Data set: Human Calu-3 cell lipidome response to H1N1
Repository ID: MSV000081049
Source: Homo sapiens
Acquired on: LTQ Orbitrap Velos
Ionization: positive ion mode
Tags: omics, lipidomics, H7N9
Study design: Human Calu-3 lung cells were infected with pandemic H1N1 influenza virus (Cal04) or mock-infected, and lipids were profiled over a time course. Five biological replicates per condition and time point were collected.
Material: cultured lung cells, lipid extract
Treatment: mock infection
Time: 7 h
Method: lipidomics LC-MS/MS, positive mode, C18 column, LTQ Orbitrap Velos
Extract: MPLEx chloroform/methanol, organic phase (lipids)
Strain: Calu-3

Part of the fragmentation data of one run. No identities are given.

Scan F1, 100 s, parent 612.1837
m/z (Th): 357.0679 355.0703 356.0700 221.0830 285.0113 287.0064 149.0451 299.0609 402.9819 283.0482
relative abundance: 100 55 41 29 24 22 22 19 19 18

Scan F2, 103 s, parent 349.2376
m/z (Th): 232.9846 247.1266 148.9677 331.0829 251.0857 265.0163 85.1142 263.8531 286.8258 331.9248
relative abundance: 100 56 35 33 13 12 9 8 8 8

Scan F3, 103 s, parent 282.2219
m/z (Th): 282.2213 247.2421 265.2517 204.7747 142.1220 109.8679 271.7363 170.9277 260.7145 110.0184
relative abundance: 100 3 2 1 1 1 1 1 1 1

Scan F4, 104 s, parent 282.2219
m/z (Th): 264.1924 247.1982 246.2787 268.1789 223.0359 238.0128 226.2567 184.2215 198.1407 186.1528
relative abundance: 100 60 39 19 18 18 18 18 17 17

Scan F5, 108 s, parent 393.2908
m/z (Th): 375.1773 281.1396 280.1006 148.9592 150.0345 150.9606 113.0503 376.1284 333.0263 279.1158
relative abundance: 100 67 63 51 46 30 28 27 18 18

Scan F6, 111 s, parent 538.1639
m/z (Th): 521.1294 505.0865 283.0081 519.8638 281.0301 282.0266 452.8087 493.9611 477.9402 504.4547
relative abundance: 100 39 13 8 7 6 4 4 4 4

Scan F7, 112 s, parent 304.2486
m/z (Th): 287.2198 286.1592 259.9663 244.1680 260.8373 269.1107 164.8485 250.1060 244.8939 113.1467
relative abundance: 100 46 32 26 25 21 19 18 18 12

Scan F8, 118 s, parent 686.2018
m/z (Th): 431.0941 429.1587 430.2479 668.9578 642.1149 668.0449 357.0784 356.0963 643.0869 342.9401
relative abundance: 100 38 31 20 15 15 12 12 8 7

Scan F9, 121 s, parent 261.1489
m/z (Th): 243.1324 244.0825 216.9610 201.2476 219.0239 205.1437 177.0886 220.0376 225.2546 217.8790
relative abundance: 100 32 31 30 26 19 15 14 9 8

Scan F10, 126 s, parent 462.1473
m/z (Th): 445.0988 443.8610 376.9812 398.9757 401.8755
relative abundance: 100 11 4 3 3

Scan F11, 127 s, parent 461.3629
m/z (Th): 442.7930 303.2300 307.1761 443.8451 400.8557 376.9719 289.2234 141.1101 376.0319 417.8538
relative abundance: 100 44 43 28 26 26 25 24 23 22

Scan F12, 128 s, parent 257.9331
m/z (Th): 241.1504 216.9712 240.2300 212.2428 239.2076 185.2223 216.0405 195.0792 220.2207 198.0334
relative abundance: 100 44 44 17 17 13 12 10 9 7

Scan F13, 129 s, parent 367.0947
m/z (Th): 309.0205 340.0506 349.1883 251.2836 233.2101 350.1269 323.0690 307.0289 308.1769 291.3318
relative abundance: 100 43 37 10 9 9 8 8 6 5

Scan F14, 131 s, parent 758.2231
m/z (Th): 281.0023 503.1533 429.1271 740.1980 341.0656 299.0260 355.1266 668.3369 736.9761 673.1996
relative abundance: 100 78 47 16 12 10 9 8 7 7

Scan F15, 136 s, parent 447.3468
m/z (Th): 289.0945 141.1163 307.1331 431.1048 99.0534 429.0707 429.9472 149.0435 403.9032 167.0395
relative abundance: 100 44 43 22 10 10 5 5 4 3

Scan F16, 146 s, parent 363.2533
m/z (Th): 247.0013 99.0312 148.9591 265.0885 345.0131 346.0198
relative abundance: 100 25 22 21 10 9

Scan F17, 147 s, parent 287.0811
m/z (Th): 177.0042 269.1342 270.0743 213.0323 199.0584 251.0429 227.0948
relative abundance: 100 15 9 6 5 4 4

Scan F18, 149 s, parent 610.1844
m/z (Th): 355.0697 221.0840 285.0094 299.0613 149.0448 239.0944 281.0508 400.9841 415.0358 418.9953
relative abundance: 100 27 26 21 18 15 14 12 9 7

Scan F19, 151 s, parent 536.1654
m/z (Th): 299.0614 281.0508 149.0448 415.0365 344.9766 359.0282 167.0554 221.0842 223.0640 341.0188
relative abundance: 100 70 58 47 21 17 16 13 11 9

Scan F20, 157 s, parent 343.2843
m/z (Th): 185.0654 325.2914 229.1686 139.1661 286.9999 146.1817 270.9894 212.9344 171.0244 275.1891
relative abundance: 100 33 33 29 23 14 11 8 6 6

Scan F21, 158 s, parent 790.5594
m/z (Th): 605.6794 772.4387 773.5317 779.6838 755.2700 775.4113 754.3134 510.5308 502.2805 527.5253
relative abundance: 100 45 24 19 18 18 14 11 10 9

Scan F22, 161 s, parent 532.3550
m/z (Th): 375.1715 431.2337 487.2963 319.1094
relative abundance: 100 64 16 6

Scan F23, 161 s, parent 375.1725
m/z (Th): 263.0466 319.1092 375.1718
relative abundance: 100 93 23

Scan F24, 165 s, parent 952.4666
m/z (Th): 935.3719 934.3557 890.5974 946.2656 626.7463 908.4529 916.6136 681.6113 896.5345 729.4406
relative abundance: 100 54 49 47 43 34 31 28 28 26

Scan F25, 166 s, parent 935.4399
m/z (Th): 487.3162 431.2285 375.1584 319.0497 916.6460
relative abundance: 100 31 25 7 3

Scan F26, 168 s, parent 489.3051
m/z (Th): 377.1778 376.1754 433.2406 320.1128 321.1153 375.1685 431.2251 319.1109 432.2394
relative abundance: 100 64 19 13 13 10 4 4 3

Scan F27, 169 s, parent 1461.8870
m/z (Th): 1435.8445 1400.6827 1432.3461 1444.5110 1057.2285 534.9318 1401.7047 1442.6891 617.5734 454.3513
relative abundance: 100 48 33 28 21 18 18 16 15 14

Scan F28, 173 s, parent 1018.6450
m/z (Th): 1001.6331 1000.5223 947.0535 963.5291 1002.3160 1011.4348 532.8892 1008.4764 902.4893 808.5555
relative abundance: 100 47 32 30 29 25 23 18 18 16

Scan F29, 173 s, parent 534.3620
m/z (Th): 377.1775 376.1750 433.2404 432.2374 489.3028 375.1702 320.1123 431.2313 114.0913 321.1127
relative abundance: 100 80 78 33 26 18 6 5 5 4

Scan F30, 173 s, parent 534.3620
m/z (Th): 489.3044 433.1888 488.3290 432.2395
relative abundance: 100 17 16 7
